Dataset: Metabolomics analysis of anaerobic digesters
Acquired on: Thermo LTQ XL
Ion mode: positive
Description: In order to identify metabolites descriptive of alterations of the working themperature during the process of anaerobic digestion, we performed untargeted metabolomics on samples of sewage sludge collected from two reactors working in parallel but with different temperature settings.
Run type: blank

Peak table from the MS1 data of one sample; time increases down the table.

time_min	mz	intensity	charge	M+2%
10.25	524.305	1.4e4	-	-
10.27	286.098	1.9e4	-	-
10.27	362.025	1.4e4	-	-
10.27	198.950	1.1e4	-	-
10.27	214.083	7.5e3	-	-
10.28	286.107	5.6e4	-	-
10.28	61.047	1.0e4	-	-
10.28	402.046	9.4e3	-	-
10.28	77.004	8.1e3	-	-
10.28	165.013	6.0e3	-	-
10.28	411.321	5.7e3	-	-
10.30	326.066	5.4e4	-	-
10.30	286.121	5.1e4	-	-
10.30	309.098	2.4e4	-	-
10.30	289.113	1.6e4	-	-
10.30	305.087	1.4e4	-	-
10.30	153.090	1.2e4	-	-
10.30	200.027	1.0e4	-	-
10.30	122.964	6.5e3	-	-
10.31	345.170	2.7e4	-	-
10.31	269.100	1.6e4	-	-
10.31	146.094	1.6e4	-	-
10.31	262.981	1.5e4	-	-
10.31	81.044	1.0e4	-	-
10.31	610.178	1.0e4	-	-
10.31	503.377	7.0e3	-	-
10.31	551.355	6.4e3	-	-
10.33	324.077	1.5e4	-	-
10.33	166.113	1.2e4	-	-
10.33	164.080	1.2e4	-	-
10.33	286.183	1.2e4	-	-
10.33	243.287	9.3e3	-	-
10.33	290.106	5.8e3	-	-
10.36	118.086	2.6e5	1	-
10.36	326.067	6.2e4	-	-
10.36	324.061	1.4e4	-	-
10.37	590.425	9.7e3	-	-
10.39	217.105	6.3e3	-	-
10.40	123.091	3.0e5	-	-
10.40	112.896	2.3e4	-	-
10.40	324.078	1.1e4	-	-
10.40	164.140	1.1e4	-	-
10.43	194.672	7.2e3	-	-
10.45	287.121	1.2e4	-	-
10.45	399.999	7.8e3	-	-
10.46	268.097	4.1e4	-	-
10.46	268.103	3.5e4	-	-
10.46	165.116	1.3e4	-	-
10.46	98.975	1.3e4	-	-
10.46	286.044	1.0e4	-	-
10.46	286.183	1.0e4	-	-
10.46	122.964	8.5e3	-	-
10.46	151.096	8.1e3	-	-
10.46	302.304	7.3e3	-	-
10.48	98.975	1.1e4	-	-
10.48	164.122	1.0e4	-	-
10.49	288.119	2.7e4	-	-
10.49	60.063	2.0e4	-	-
10.49	610.177	1.1e4	-	-
10.49	611.172	9.8e3	-	-
10.49	286.133	7.9e3	-	-
10.51	199.039	4.3e4	-	-
10.51	309.098	3.3e4	-	-
10.52	286.107	5.6e4	-	-
10.52	164.116	1.8e4	-	-
10.52	164.116	1.7e4	-	-
10.52	117.113	1.7e4	-	-
10.52	79.990	1.2e4	-	-
10.52	193.142	6.5e3	-	-
10.57	98.918	1.1e4	-	-
10.57	182.031	1.1e4	-	-
10.57	164.123	8.1e3	-	-
10.57	277.061	6.1e3	-	-
10.58	391.224	8.0e3	-	-
10.58	155.154	7.3e3	-	-
10.58	551.354	7.1e3	-	-
10.58	464.307	6.1e3	-	-
10.61	239.106	3.2e4	-	-
10.61	222.152	1.2e4	-	-
10.61	311.095	8.0e3	-	-
10.61	78.955	7.6e3	-	-
10.61	61.048	6.7e3	-	-
10.61	255.600	6.2e3	-	-
10.62	207.159	6.4e3	-	-
10.64	524.305	1.3e4	-	-
10.64	286.135	1.2e4	-	-
10.64	141.113	8.3e3	-	-
10.65	120.966	1.9e5	-	-
10.65	324.061	1.3e4	-	-
10.65	466.623	1.3e4	-	-
10.65	287.121	1.1e4	-	-
10.65	146.095	1.1e4	-	-
10.65	391.284	1.1e4	-	-
10.65	406.072	8.4e3	-	-
10.67	112.895	2.3e4	-	-
10.67	269.098	1.0e4	-	-
10.68	310.092	3.4e4	-	-
10.68	65.019	1.7e4	-	-
10.68	56.049	8.9e3	-	-
10.68	402.047	6.4e3	-	-
10.70	96.921	2.1e4	-	-
10.70	286.098	2.0e4	-	-
10.70	419.276	1.9e4	-	-
10.70	202.969	1.4e4	-	-
10.70	270.094	7.4e3	-	-
10.71	463.302	2.9e4	-	-
10.71	507.328	2.1e4	-	-
10.71	324.079	1.5e4	-	-
10.73	123.091	2.1e5	-	-
10.73	165.109	1.5e5	-	-
10.74	120.966	2.4e5	-	-
10.74	286.124	2.3e4	-	-
10.74	150.094	1.2e4	-	-
10.74	139.990	6.6e3	-	-
10.76	382.028	1.7e4	-	-
10.76	124.086	7.9e3	-	-
10.77	192.141	9.0e4	-	-
10.77	240.999	2.3e4	-	-
10.77	262.981	2.0e4	-	-
10.77	59.061	1.0e4	-	-
10.77	199.180	8.5e3	-	-
10.77	234.917	6.5e3	-	-
10.79	222.005	2.0e4	-	-
10.79	122.964	1.2e4	-	-
10.79	158.985	1.1e4	-	-
10.80	180.978	6.6e4	-	-
10.80	406.073	1.1e4	-	-
10.80	508.332	9.9e3	-	-
10.80	330.077	9.8e3	-	-
10.80	194.672	9.8e3	-	-
10.80	384.025	9.6e3	-	-
10.80	366.054	7.6e3	-	-
10.82	104.992	1.5e5	-	-
10.82	268.098	3.1e4	-	-
10.83	105.042	2.2e4	-	-
10.83	165.013	1.6e4	-	-
10.83	450.648	1.4e4	-	-
10.83	124.095	7.0e3	-	-
10.85	286.130	2.3e4	-	-
10.85	324.061	2.0e4	-	-
10.85	114.091	1.2e4	-	-
10.85	217.105	1.0e4	-	-
10.85	243.287	8.1e3	-	-
10.85	95.060	8.1e3	-	-
10.86	346.052	1.7e4	-	-
10.86	305.087	1.3e4	-	-
10.86	553.207	1.2e4	-	-
10.86	193.143	1.1e4	-	-
10.86	100.112	8.3e3	-	-
10.88	309.099	5.7e4	-	-
10.88	289.113	1.9e4	-	-
10.88	286.138	1.2e4	-	-
10.88	306.263	9.6e3	-	-
10.88	98.918	7.2e3	-	-
10.88	82.026	6.8e3	-	-
10.88	151.096	6.5e3	-	-
10.89	165.109	1.6e5	-	-
10.91	288.117	3.6e4	-	-
10.91	286.126	2.3e4	-	-
10.92	326.067	6.4e4	-	-
10.92	142.938	1.5e4	-	-
10.94	176.139	1.4e5	1	-
10.94	246.206	3.6e4	-	-
10.94	158.912	3.2e4	-	-
10.94	218.974	2.6e4	-	-
10.94	117.113	2.0e4	-	-
10.94	242.087	1.9e4	-	-
10.94	153.957	1.2e4	-	-
10.94	444.018	1.1e4	-	-
10.94	302.305	9.2e3	-	-
10.95	118.086	2.2e5	-	-
10.95	593.201	5.5e4	-	-
10.95	449.216	4.9e4	-	-
10.95	263.178	2.0e4	-	-
10.95	611.171	1.9e4	-	-
10.95	269.099	1.4e4	-	-
10.95	104.106	1.4e4	-	-
10.97	117.113	1.3e4	-	-
10.97	237.969	8.9e3	-	-
10.97	124.086	7.0e3	-	-
10.98	165.109	2.5e5	1	4
10.98	326.067	6.9e4	-	-
10.98	133.027	1.6e4	-	-
10.98	153.090	1.2e4	-	-
11.00	286.107	5.2e4	-	-
11.00	174.886	2.5e4	-	-
11.00	553.208	1.9e4	-	-
11.00	288.121	1.7e4	-	-
11.00	459.136	1.5e4	2	-
11.00	133.028	9.3e3	-	-
11.01	123.091	3.3e5	-	-
11.01	571.219	1.3e4	-	-
11.01	214.083	1.1e4	-	-
11.01	81.044	1.1e4	-	-
11.01	450.218	1.1e4	-	-
11.01	330.336	9.1e3	-	-
11.01	601.187	7.9e3	-	-
11.03	286.093	1.6e4	-	-
11.03	287.121	1.3e4	-	-
11.04	458.636	2.3e4	1	-
